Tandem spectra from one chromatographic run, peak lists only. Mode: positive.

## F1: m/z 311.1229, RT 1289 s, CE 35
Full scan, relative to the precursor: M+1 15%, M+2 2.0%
top (60-100%): 182.0216 / 183.0635. mid (5-25%): 164.9436 / 166.0511 / 294.3068 / 295.1850. low (0-5%): 135.9838 / 249.1965.

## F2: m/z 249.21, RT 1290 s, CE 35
top (60-100%): 172.9986. mid (5-25%): 114.8698 / 230.9680. low (0-5%): 114.0496 / 116.8829 / 131.8633 / 193.2036.

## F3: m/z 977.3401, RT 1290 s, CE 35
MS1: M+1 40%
top (60-100%): 906.8680. high (25-60%): 661.6130 / 673.9898. mid (5-25%): 445.0223.

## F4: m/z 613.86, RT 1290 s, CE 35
top (60-100%): 532.4372 / 593.0540. high (25-60%): 327.9562 / 484.2991 / 515.1716 / 600.0925. mid (5-25%): 315.9897 / 390.0714 / 492.1272 / 570.5050.

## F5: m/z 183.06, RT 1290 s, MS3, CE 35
top (60-100%): 165.9266. mid (5-25%): 137.0313. low (0-5%): 136.0518.

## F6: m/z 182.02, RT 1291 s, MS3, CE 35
top (60-100%): 164.9410. mid (5-25%): 135.9746.

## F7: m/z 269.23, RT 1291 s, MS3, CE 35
top (60-100%): 213.0358. high (25-60%): 212.0491. mid (5-25%): 185.0725 / 204.9368.

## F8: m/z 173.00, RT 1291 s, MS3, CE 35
top (60-100%): 152.1509. high (25-60%): 114.7710 / 116.9217.

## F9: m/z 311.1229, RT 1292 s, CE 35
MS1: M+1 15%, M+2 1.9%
top (60-100%): 182.0029 / 182.9628. mid (5-25%): 164.9593 / 166.0447 / 294.0115 / 295.1125. low (0-5%): 135.9539 / 137.1132 / 249.0632.

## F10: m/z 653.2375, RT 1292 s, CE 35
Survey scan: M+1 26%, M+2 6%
top (60-100%): 492.1905 / 595.2609 / 641.1901. high (25-60%): 289.2627 / 547.2227 / 574.2255 / 593.5816 / 618.2422.

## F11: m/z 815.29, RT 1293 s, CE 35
top (60-100%): 311.1065 / 445.0841 / 488.1154.

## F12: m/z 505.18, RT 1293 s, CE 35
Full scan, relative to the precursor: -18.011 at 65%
top (60-100%): 341.2368 / 376.2696 / 487.4217. high (25-60%): 162.9122 / 180.9044 / 281.2607 / 313.3304 / 324.7746 / 342.7383 / 486.4532.

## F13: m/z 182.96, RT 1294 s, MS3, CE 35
top (60-100%): 166.0202. mid (5-25%): 136.9998. low (0-5%): 136.2196 / 164.8587.

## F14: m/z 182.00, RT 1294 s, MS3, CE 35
top (60-100%): 164.9696. high (25-60%): 135.9548.

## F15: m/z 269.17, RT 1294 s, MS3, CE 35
top (60-100%): 213.1397. high (25-60%): 212.0755. mid (5-25%): 253.2194.

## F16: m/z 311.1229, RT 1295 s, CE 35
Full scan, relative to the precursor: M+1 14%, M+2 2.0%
top (60-100%): 181.9795. mid (5-25%): 164.9956 / 294.0983. low (0-5%): 136.0623 / 293.1365.

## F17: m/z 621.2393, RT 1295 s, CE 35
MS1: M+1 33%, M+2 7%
top (60-100%): 311.0955. mid (5-25%): 421.3509 / 497.1460 / 585.3653.

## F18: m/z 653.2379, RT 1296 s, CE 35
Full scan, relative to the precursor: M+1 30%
top (60-100%): 492.2151 / 512.0817 / 566.1216 / 587.8150. high (25-60%): 312.3402 / 334.3542 / 645.5430.

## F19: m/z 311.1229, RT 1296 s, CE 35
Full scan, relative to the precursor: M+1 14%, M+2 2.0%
top (60-100%): 181.9919 / 183.0930 / 183.9734. mid (5-25%): 164.9906 / 165.9217 / 166.9912 / 295.0702 / 296.2145. low (0-5%): 123.0909 / 250.1382 / 267.0517 / 294.3143.

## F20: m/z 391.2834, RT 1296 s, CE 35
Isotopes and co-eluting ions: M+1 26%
top (60-100%): 148.9304 / 280.0063. high (25-60%): 150.0250 / 166.8602 / 261.1480 / 278.9246 / 289.1599 / 374.0659 / 383.4698. mid (5-25%): 167.8774 / 261.8719 / 355.3347 / 374.8439. low (0-5%): 262.8358.

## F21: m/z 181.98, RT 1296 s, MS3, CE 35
top (60-100%): 165.0206. mid (5-25%): 136.0481.

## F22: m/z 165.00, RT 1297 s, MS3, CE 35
top (60-100%): 147.0107. mid (5-25%): 118.9750 / 123.0164.

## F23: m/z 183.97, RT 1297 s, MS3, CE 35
top (60-100%): 167.0184. mid (5-25%): 136.1438 / 137.9949 / 166.4104.

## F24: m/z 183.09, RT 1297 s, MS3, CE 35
top (60-100%): 165.9609. high (25-60%): 137.0542. mid (5-25%): 136.3035 / 164.9996.

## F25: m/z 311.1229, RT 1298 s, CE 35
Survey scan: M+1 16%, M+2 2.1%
top (60-100%): 182.0706. mid (5-25%): 136.0137 / 165.0268 / 294.1387. low (0-5%): 248.0683 / 293.1711.

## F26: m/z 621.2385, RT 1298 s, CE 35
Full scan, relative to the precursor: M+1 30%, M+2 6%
top (60-100%): 311.1277. mid (5-25%): 579.8420. low (0-5%): 577.0458 / 584.9501 / 603.2571.

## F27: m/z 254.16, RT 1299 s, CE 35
top (60-100%): 194.0686 / 195.0735 / 237.1548. low (0-5%): 212.1561 / 212.9516 / 220.1430 / 236.0299.

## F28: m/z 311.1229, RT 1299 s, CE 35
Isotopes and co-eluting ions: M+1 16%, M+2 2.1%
top (60-100%): 182.0094 / 183.1112 / 184.0246. mid (5-25%): 136.1826 / 164.9578 / 166.0385 / 167.0685 / 249.9920 / 295.0954 / 296.1754. low (0-5%): 248.1661 / 254.0123 / 272.0132 / 291.8913.

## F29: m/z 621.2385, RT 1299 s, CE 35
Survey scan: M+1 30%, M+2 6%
top (60-100%): 311.1107 / 312.1180. high (25-60%): 291.1192 / 320.2638. mid (5-25%): 295.1715 / 430.2762 / 464.4539 / 535.9334. low (0-5%): 526.0712.

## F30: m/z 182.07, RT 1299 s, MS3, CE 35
top (60-100%): 164.9607. mid (5-25%): 136.0339.

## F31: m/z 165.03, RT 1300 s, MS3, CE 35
top (60-100%): 146.9233. mid (5-25%): 118.9409 / 122.9230.

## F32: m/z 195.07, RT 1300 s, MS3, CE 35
top (60-100%): 167.1472. mid (5-25%): 97.8833 / 124.9642.

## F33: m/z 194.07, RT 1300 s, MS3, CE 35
top (60-100%): 166.1492. mid (5-25%): 97.0254. low (0-5%): 148.8363.

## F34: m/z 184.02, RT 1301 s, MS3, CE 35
top (60-100%): 167.0335. mid (5-25%): 137.8209 / 165.8387. low (0-5%): 136.1639.

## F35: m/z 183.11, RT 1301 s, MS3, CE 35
top (60-100%): 166.0252. mid (5-25%): 137.0005.

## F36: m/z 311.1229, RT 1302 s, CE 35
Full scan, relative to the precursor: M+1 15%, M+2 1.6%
top (60-100%): 182.0070. mid (5-25%): 164.9632 / 294.0937. low (0-5%): 136.0619.

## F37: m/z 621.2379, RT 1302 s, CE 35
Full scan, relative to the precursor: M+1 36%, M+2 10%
top (60-100%): 182.1707 / 310.9588 / 604.1010. high (25-60%): 247.7992 / 602.9506.

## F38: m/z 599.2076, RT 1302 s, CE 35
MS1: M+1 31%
top (60-100%): 311.1857. high (25-60%): 407.0496 / 581.2500. mid (5-25%): 221.1770 / 389.0437 / 481.9763 / 501.1207.

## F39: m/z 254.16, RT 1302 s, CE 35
top (60-100%): 194.0397 / 195.0938. high (25-60%): 237.1104. mid (5-25%): 212.1055 / 220.1450. low (0-5%): 236.0101.

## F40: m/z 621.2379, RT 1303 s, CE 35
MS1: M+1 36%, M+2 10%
top (60-100%): 311.1467. high (25-60%): 312.1713. mid (5-25%): 223.0412 / 408.1525 / 430.1558 / 454.2176 / 460.1230 / 466.8571 / 516.5126 / 522.2019 / 580.0364 / 590.9419 / 604.0134 / 612.5107.

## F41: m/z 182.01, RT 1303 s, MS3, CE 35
top (60-100%): 164.9548. mid (5-25%): 136.0017.

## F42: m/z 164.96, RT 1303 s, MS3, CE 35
top (60-100%): 146.9865. mid (5-25%): 118.9765 / 122.9647.

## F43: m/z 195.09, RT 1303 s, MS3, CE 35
top (60-100%): 167.0676. mid (5-25%): 98.1837 / 124.9917. low (0-5%): 152.9236.

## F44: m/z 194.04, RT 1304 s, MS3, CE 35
top (60-100%): 166.1011. low (0-5%): 69.9597 / 96.9779 / 176.0215 / 177.1182.

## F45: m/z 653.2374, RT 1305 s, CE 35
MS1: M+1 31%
top (60-100%): 577.2644. high (25-60%): 286.5533 / 636.6911. mid (5-25%): 252.3479 / 524.0491.

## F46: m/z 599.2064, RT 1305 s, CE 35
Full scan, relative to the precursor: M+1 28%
top (60-100%): 315.2634 / 381.1620 / 510.1413 / 544.9902. high (25-60%): 468.6801 / 582.4258.

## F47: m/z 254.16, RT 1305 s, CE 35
top (60-100%): 194.1862 / 195.1793. high (25-60%): 237.2226. low (0-5%): 179.9705 / 209.0270 / 212.1599.

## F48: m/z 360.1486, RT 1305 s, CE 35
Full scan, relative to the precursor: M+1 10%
top (60-100%): 342.9514. high (25-60%): 325.1383. mid (5-25%): 185.1276 / 276.8835 / 279.0948 / 288.8975 / 306.8510 / 338.2368. low (0-5%): 235.7393 / 274.0046 / 326.3137.

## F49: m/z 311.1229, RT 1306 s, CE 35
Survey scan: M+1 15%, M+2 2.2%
top (60-100%): 183.0009 / 184.0074. high (25-60%): 182.0193. mid (5-25%): 135.9381 / 137.0517 / 164.9052 / 166.0114 / 167.0307 / 295.2222 / 296.2278. low (0-5%): 224.2815 / 250.2208.

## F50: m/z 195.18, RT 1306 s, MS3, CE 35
top (60-100%): 167.1141. mid (5-25%): 97.9031 / 124.9423.

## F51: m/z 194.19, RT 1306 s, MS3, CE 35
top (60-100%): 166.1731. mid (5-25%): 70.1390 / 96.8820 / 125.0954 / 166.9975. low (0-5%): 176.2227.

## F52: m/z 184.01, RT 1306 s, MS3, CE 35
top (60-100%): 167.0340. low (0-5%): 136.2254 / 138.0276.

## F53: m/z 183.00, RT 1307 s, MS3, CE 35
top (60-100%): 166.0362. mid (5-25%): 137.0128. low (0-5%): 135.9916.

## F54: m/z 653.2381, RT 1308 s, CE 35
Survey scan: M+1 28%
top (60-100%): 311.1394 / 617.3029. high (25-60%): 410.3502 / 479.3546 / 491.2389. mid (5-25%): 294.0864 / 455.3885 / 555.5298.

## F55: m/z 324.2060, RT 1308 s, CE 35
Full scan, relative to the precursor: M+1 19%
top (60-100%): 268.1349. low (0-5%): 212.1068.

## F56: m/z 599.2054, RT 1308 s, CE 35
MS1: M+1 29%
top (60-100%): 311.1094 / 581.2519. high (25-60%): 292.3140 / 464.1489 / 481.4241 / 510.1917 / 538.9999. mid (5-25%): 492.4009.

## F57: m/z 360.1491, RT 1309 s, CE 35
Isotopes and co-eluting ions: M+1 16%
top (60-100%): 324.7812 / 342.9327. mid (5-25%): 162.9574 / 258.9459 / 276.8209 / 289.0027 / 306.9895 / 342.0144 / 350.6607. low (0-5%): 179.9802 / 197.9100 / 271.2197 / 316.6777 / 328.7393.

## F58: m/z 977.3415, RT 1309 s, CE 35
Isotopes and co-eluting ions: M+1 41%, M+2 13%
top (60-100%): 617.2883 / 635.1212 / 785.4464 / 919.0632. high (25-60%): 411.0404 / 674.6456 / 783.1231.

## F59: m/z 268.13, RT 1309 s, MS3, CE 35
top (60-100%): 212.0886. low (0-5%): 252.1630.

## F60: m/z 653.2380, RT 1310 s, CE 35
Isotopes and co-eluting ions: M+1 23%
top (60-100%): 311.0161 / 491.1087. high (25-60%): 367.2118 / 635.1547. mid (5-25%): 474.3920 / 611.6097.

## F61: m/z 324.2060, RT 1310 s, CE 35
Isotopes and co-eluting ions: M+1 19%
top (60-100%): 268.1295. low (0-5%): 212.0967.

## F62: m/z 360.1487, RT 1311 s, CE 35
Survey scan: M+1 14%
top (60-100%): 324.7520 / 342.9929. high (25-60%): 342.2323. mid (5-25%): 258.8748 / 288.8128 / 307.0488 / 329.1457. low (0-5%): 179.9695 / 213.0570 / 313.0963 / 316.1582.

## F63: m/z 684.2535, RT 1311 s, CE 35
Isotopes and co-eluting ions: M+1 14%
top (60-100%): 504.8395 / 666.3644. high (25-60%): 335.8459 / 355.3541 / 365.8514. mid (5-25%): 302.2158 / 533.2145.

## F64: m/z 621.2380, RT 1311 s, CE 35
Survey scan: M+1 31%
top (60-100%): 312.1293 / 490.7037 / 535.2312 / 604.4656. high (25-60%): 311.0870 / 585.5740.

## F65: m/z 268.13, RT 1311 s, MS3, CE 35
top (60-100%): 212.0820. low (0-5%): 252.1360.

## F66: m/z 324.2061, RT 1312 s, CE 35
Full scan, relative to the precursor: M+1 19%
top (60-100%): 268.2114.

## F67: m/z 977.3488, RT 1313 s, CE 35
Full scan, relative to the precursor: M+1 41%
top (60-100%): 272.4293.

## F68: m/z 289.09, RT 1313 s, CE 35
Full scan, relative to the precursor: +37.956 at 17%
top (60-100%): 126.9346. mid (5-25%): 271.1575. low (0-5%): 171.1674 / 229.0147.

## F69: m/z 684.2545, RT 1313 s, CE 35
top (60-100%): 460.7756 / 505.1241. high (25-60%): 268.9045 / 342.7572 / 417.0951 / 540.1381 / 604.9197 / 635.0105. mid (5-25%): 325.0692 / 503.8792 / 554.0222 / 605.6925 / 640.2298 / 648.0814.

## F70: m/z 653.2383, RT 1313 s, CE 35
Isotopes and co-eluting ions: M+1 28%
top (60-100%): 249.6652 / 492.3365. high (25-60%): 200.9587 / 306.0772.

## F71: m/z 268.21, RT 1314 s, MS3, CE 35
top (60-100%): 212.0989. mid (5-25%): 252.1976. low (0-5%): 184.1479.

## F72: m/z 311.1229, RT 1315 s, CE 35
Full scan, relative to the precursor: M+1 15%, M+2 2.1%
top (60-100%): 182.0108 / 183.0727. mid (5-25%): 165.0638 / 166.0813 / 294.0732 / 295.1411. low (0-5%): 135.9375 / 137.0025.

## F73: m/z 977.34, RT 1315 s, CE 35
top (60-100%): 405.9593 / 473.7758. high (25-60%): 261.0622 / 925.3002.

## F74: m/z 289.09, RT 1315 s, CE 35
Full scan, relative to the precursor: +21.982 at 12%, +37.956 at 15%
top (60-100%): 127.0254. mid (5-25%): 170.9664 / 200.8902 / 247.8858 / 270.8033. low (0-5%): 280.2781.

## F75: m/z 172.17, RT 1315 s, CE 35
top (60-100%): 130.8855. high (25-60%): 153.9576. mid (5-25%): 112.0879 / 126.0243. low (0-5%): 72.9683.

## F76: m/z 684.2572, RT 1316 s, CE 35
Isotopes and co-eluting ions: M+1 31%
top (60-100%): 505.1671 / 653.7516. high (25-60%): 522.1473. mid (5-25%): 251.8177 / 641.2272.

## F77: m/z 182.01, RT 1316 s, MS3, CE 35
top (60-100%): 165.0270. mid (5-25%): 135.9588.

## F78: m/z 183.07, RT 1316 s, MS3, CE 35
top (60-100%): 166.0067. mid (5-25%): 137.0039.

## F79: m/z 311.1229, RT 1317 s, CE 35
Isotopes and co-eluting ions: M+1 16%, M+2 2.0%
top (60-100%): 182.0263 / 183.0097. mid (5-25%): 164.9580 / 166.0260 / 294.2910 / 295.1473. low (0-5%): 135.9572 / 137.0852 / 304.8120.

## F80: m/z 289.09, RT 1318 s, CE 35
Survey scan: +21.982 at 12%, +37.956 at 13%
top (60-100%): 126.8961. mid (5-25%): 271.0597. low (0-5%): 225.0458 / 226.9409.

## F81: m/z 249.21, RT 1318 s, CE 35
top (60-100%): 172.9703. mid (5-25%): 116.9225 / 149.9525 / 203.1077 / 230.2580 / 231.0142. low (0-5%): 101.0437 / 202.1443 / 212.9711 / 234.1949.

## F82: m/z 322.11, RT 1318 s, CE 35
top (60-100%): 193.0690. high (25-60%): 159.9775. mid (5-25%): 158.0416 / 175.0370 / 175.9946 / 304.0735. low (0-5%): 233.2653 / 257.1614 / 276.9184 / 290.1653 / 314.3618.

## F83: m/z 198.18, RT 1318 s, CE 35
top (60-100%): 82.8985 / 106.9626 / 152.0295 / 179.9736. high (25-60%): 80.9960 / 93.0079 / 95.0748 / 110.9784 / 114.0093 / 124.1045 / 127.9896 / 135.1704 / 142.1243 / 153.9169.

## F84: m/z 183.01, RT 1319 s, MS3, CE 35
top (60-100%): 166.0032. mid (5-25%): 137.1072 / 165.2955. low (0-5%): 136.1964.

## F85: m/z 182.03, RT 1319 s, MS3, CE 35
top (60-100%): 165.0419. mid (5-25%): 135.9630.

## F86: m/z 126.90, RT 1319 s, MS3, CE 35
top (60-100%): 50.7392. high (25-60%): 99.1319.

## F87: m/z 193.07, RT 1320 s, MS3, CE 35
top (60-100%): 176.0565. mid (5-25%): 157.9183 / 175.0492.

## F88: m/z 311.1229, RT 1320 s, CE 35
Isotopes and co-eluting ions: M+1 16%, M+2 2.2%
top (60-100%): 182.0153 / 183.0022. mid (5-25%): 164.9236 / 166.0639 / 294.0781 / 295.1211. low (0-5%): 136.0791 / 137.0196.

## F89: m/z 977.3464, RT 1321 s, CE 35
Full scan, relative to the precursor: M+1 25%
top (60-100%): 958.7548. high (25-60%): 347.7536. mid (5-25%): 325.1150 / 406.9902.

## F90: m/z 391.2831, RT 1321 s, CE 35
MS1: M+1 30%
top (60-100%): 148.9700 / 150.1597 / 278.9889. high (25-60%): 289.1768 / 330.0743 / 345.9755. mid (5-25%): 122.0235 / 167.0262 / 218.0044 / 234.0763 / 280.0966 / 328.3628 / 347.7648 / 375.0944.

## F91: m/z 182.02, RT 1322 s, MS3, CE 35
top (60-100%): 165.0666. mid (5-25%): 136.0202.

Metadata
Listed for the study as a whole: food metagenome, blank sample
MS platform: LTQ-FT (Thermo Fisher Scientific)
This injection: food: Tofu; organism: food metagenome
Study: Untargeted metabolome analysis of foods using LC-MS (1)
